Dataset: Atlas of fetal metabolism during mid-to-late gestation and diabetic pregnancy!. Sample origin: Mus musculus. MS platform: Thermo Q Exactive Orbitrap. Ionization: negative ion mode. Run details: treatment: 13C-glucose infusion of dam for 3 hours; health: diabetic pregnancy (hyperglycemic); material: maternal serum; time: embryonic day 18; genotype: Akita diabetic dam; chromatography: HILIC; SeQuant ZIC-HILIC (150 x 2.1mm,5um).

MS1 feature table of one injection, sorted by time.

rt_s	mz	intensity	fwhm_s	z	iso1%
988	864.7127	1.1e5	20	-	-
988	144.9544	1.1e5	43	-	-
988	91.6373	1.0e5	20	-	-
988	813.7309	1.0e5	26	-	-
988	431.8661	1.0e5	16	-	-
988	686.2741	9.5e4	26	-	-
988	321.9134	9.2e4	23	-	-
988	144.9272	8.9e4	43	-	-
988	100.2170	7.7e4	16	-	-
988	99.0047	7.4e4	20	-	-
988	79.8632	5.9e4	23	-	-
991	188.9468	5.4e5	29	-	-
991	122.9819	4.9e5	39	-	-
991	122.9704	4.4e5	29	-	-
991	183.9825	4.3e5	26	1	17
991	295.4040	4.3e5	19	-	-
991	147.9612	3.8e5	29	-	-
991	673.7623	2.8e5	13	-	-
991	140.9318	2.4e5	33	-	-
991	206.8703	2.0e5	29	-	-
991	140.9579	2.0e5	36	-	-
991	206.9795	2.0e5	23	-	-
991	81.9894	2.0e5	32	-	-
991	567.7992	1.9e5	13	-	-
991	162.9803	1.9e5	32	-	-
991	294.9533	1.9e5	23	-	-
991	184.9926	1.8e5	26	-	-
991	587.7949	1.8e5	13	-	-
991	188.9529	1.7e5	26	-	-
991	131.9662	1.6e5	26	-	-
991	165.0130	1.2e5	26	-	-
991	248.9956	1.1e5	26	-	-
991	312.8520	1.0e5	16	-	-
991	139.9925	9.7e4	26	-	-
991	184.9956	9.6e4	36	-	-
991	290.9313	9.2e4	20	-	-
991	166.9688	8.7e4	19	-	-
991	80.9636	5.4e4	471	-	-
994	734.7314	4.7e5	13	-	-
994	122.9309	4.4e5	42	-	-
994	188.8713	3.9e5	32	-	-
994	188.9450	3.3e5	32	-	-
994	620.7810	3.3e5	13	-	-
994	122.9528	3.2e5	22	-	-
994	946.6597	3.2e5	13	-	-
994	228.8419	2.8e5	32	-	-
994	295.0351	2.7e5	26	-	-
994	167.0126	2.6e5	33	-	-
994	356.3731	2.6e5	16	-	-
994	100.9744	2.3e5	26	-	-
994	461.8353	2.2e5	13	-	-
994	183.0236	1.9e5	33	-	-
994	185.0325	1.8e5	36	-	-
994	100.9770	1.7e5	29	-	-
994	100.9901	1.4e5	29	-	-
994	99.0411	1.3e5	36	-	-
994	166.9350	1.1e5	46	-	-
994	376.3693	1.1e5	13	-	-
994	140.9334	9.8e4	42	-	-
994	145.0199	9.6e4	43	-	-
994	143.9898	9.2e4	36	-	-
994	313.0582	7.0e4	19	-	-
997	302.8894	4.1e5	16	-	-
997	856.6697	3.8e5	13	-	-
997	750.7056	3.6e5	16	-	-
997	469.8218	2.3e5	13	-	-
997	122.9555	1.7e5	29	-	-
997	524.8031	1.6e5	13	-	-
997	309.8923	1.5e5	16	-	-
997	606.7861	1.3e5	13	-	-
997	140.9960	1.1e5	26	-	-
1001	293.8976	5.5e5	22	-	-
1001	383.8546	4.9e5	16	-	-
1001	456.8566	4.0e5	19	-	-
1001	100.9579	3.3e5	35	-	-
1001	359.8689	3.1e5	19	-	-
1001	204.9887	2.7e5	36	-	-
1001	872.6437	1.9e5	13	-	-
1001	622.7595	1.9e5	13	-	-
1001	540.7758	1.9e5	19	-	-
1001	477.8089	1.7e5	13	-	-
1001	244.8625	1.6e5	20	-	-
1001	245.0055	1.5e5	23	-	-
1001	518.7939	1.4e5	16	-	-
1001	284.8973	1.1e5	16	-	-
1001	502.8214	8.0e4	13	-	-
1004	371.8451	5.2e5	16	-	-
1004	266.9127	4.9e5	29	-	-
1004	253.9050	4.7e5	23	-	-
1004	660.7156	3.7e5	16	-	-
1004	472.8314	3.5e5	23	-	-
1004	594.7440	3.4e5	20	-	-
1004	391.8408	2.7e5	16	-	-
1004	766.6797	2.3e5	13	-	-
1004	375.8429	2.2e5	23	-	-
1004	888.6173	1.9e5	10	-	-
1004	269.9001	1.8e5	23	-	-
1004	163.9352	1.6e5	27	-	-
1004	494.8140	1.3e5	20	-	-
1004	182.8965	1.1e5	77	-	-
1004	415.8351	8.5e4	20	-	-
1004	206.9279	8.3e4	19	-	-
1004	272.8999	6.4e4	20	-	-
1007	344.8605	4.7e5	26	-	-
1007	204.8792	3.1e5	26	-	-
1007	676.6894	2.7e5	16	-	-
1007	379.8322	2.7e5	16	-	-
1007	204.9019	2.6e5	20	-	-
1007	440.8005	2.6e5	16	-	-
1007	309.8713	2.4e5	23	-	-
1007	158.9486	2.3e5	33	-	-
1007	474.8041	2.1e5	23	-	-
1007	556.7495	1.9e5	20	-	-
1007	782.6534	1.9e5	13	-	-
1007	654.7077	1.9e5	20	-	-
1007	638.7337	1.7e5	16	-	-
1007	572.7238	1.6e5	20	-	-
1007	616.7517	1.4e5	20	-	-
1007	441.8000	1.4e5	16	-	-
1007	904.5907	1.4e5	13	-	-
1007	116.9615	1.3e5	33	-	-
1007	244.9461	1.2e5	29	-	-
1007	203.9278	1.2e5	20	-	-
1007	412.8301	1.1e5	23	-	-
1007	180.9506	9.8e4	33	-	-
1007	189.9310	8.2e4	30	-	-
1007	180.9307	7.7e4	20	-	-
1007	285.8739	7.7e4	23	-	-
1007	260.8929	6.8e4	23	-	-
1010	238.8966	5.8e5	30	-	-
1010	548.7435	5.6e5	23	-	-
1010	570.7252	4.5e5	23	-	-
1010	504.7539	4.5e5	20	-	-
1010	269.8791	4.0e5	27	-	-
1010	244.9302	3.7e5	33	-	-
1010	488.8059	3.5e5	23	-	-
1010	101.0117	3.3e5	56	-	-
1010	466.7595	3.3e5	23	-	-
1010	116.9921	3.3e5	40	-	-
1010	138.9215	3.2e5	26	-	-
1010	204.9913	3.0e5	20	-	-
1010	138.9843	3.0e5	26	-	-
1010	586.6992	2.6e5	26	-	-
1010	204.8358	2.3e5	29	-	-
1010	138.8975	2.2e5	36	-	-
1010	138.9343	2.1e5	27	-	-
1010	428.8037	2.1e5	23	-	-
1010	610.7175	2.0e5	20	-	-
1010	204.9039	1.9e5	17	-	-
1010	490.7785	1.9e5	20	-	-
1010	510.7873	1.8e5	20	-	-
1010	220.9720	1.8e5	13	-	-
1010	526.7616	1.7e5	23	-	-
1010	181.9459	1.7e5	26	-	-
1010	534.7681	1.6e5	20	-	-
1010	550.7417	1.5e5	23	-	-
1010	138.9353	1.5e5	23	-	-
1010	692.6629	1.5e5	20	-	-
1010	390.8485	1.4e5	26	-	-
1010	798.6276	1.3e5	16	-	-
1010	670.6816	1.3e5	20	-	-
1010	632.7256	1.3e5	20	-	-
1010	814.6009	1.2e5	13	-	-
1010	325.8453	1.2e5	20	-	-
1010	72.9611	1.1e5	23	-	-
1010	506.7520	1.1e5	17	-	-
1010	391.8168	1.0e5	23	-	-
1010	387.8186	1.0e5	16	-	-
1010	610.7434	9.4e4	20	-	-
1010	487.7750	7.8e4	17	-	-
1010	116.9408	7.8e4	40	-	-
1010	271.8771	7.3e4	26	-	-
1010	159.0049	7.2e4	40	-	-
1010	180.9870	5.9e4	26	-	-
1013	139.9432	2.9e5	33	-	-
1013	564.7174	2.8e5	23	-	-
1013	360.8346	2.6e5	27	-	-
1013	115.9740	2.6e5	36	-	-
1013	400.7882	2.5e5	26	-	-
1013	366.8673	2.5e5	27	-	-
1013	203.9069	2.1e5	26	-	-
1013	406.8219	2.0e5	23	-	-
1013	182.9559	1.9e5	30	-	-
1013	138.9455	1.8e5	30	-	-
1013	218.9127	1.7e5	33	-	-
1013	194.9064	1.5e5	20	-	-
1013	182.9375	1.3e5	69	-	-
1013	212.9567	1.3e5	33	-	-
1013	98.9469	1.2e5	16	-	-
1013	588.6974	1.1e5	17	-	-
1013	542.7356	1.1e5	17	-	-
1013	506.7778	1.1e5	17	-	-
1013	648.6992	9.8e4	23	-	-
1013	456.7748	9.4e4	30	-	-
1013	376.8082	8.6e4	23	-	-
1013	159.9638	8.5e4	33	-	-
1013	686.6546	8.4e4	17	-	-
1013	708.6368	8.1e4	44	-	-
1013	457.7740	8.0e4	17	-	-
1013	112.9597	7.7e4	73	-	-
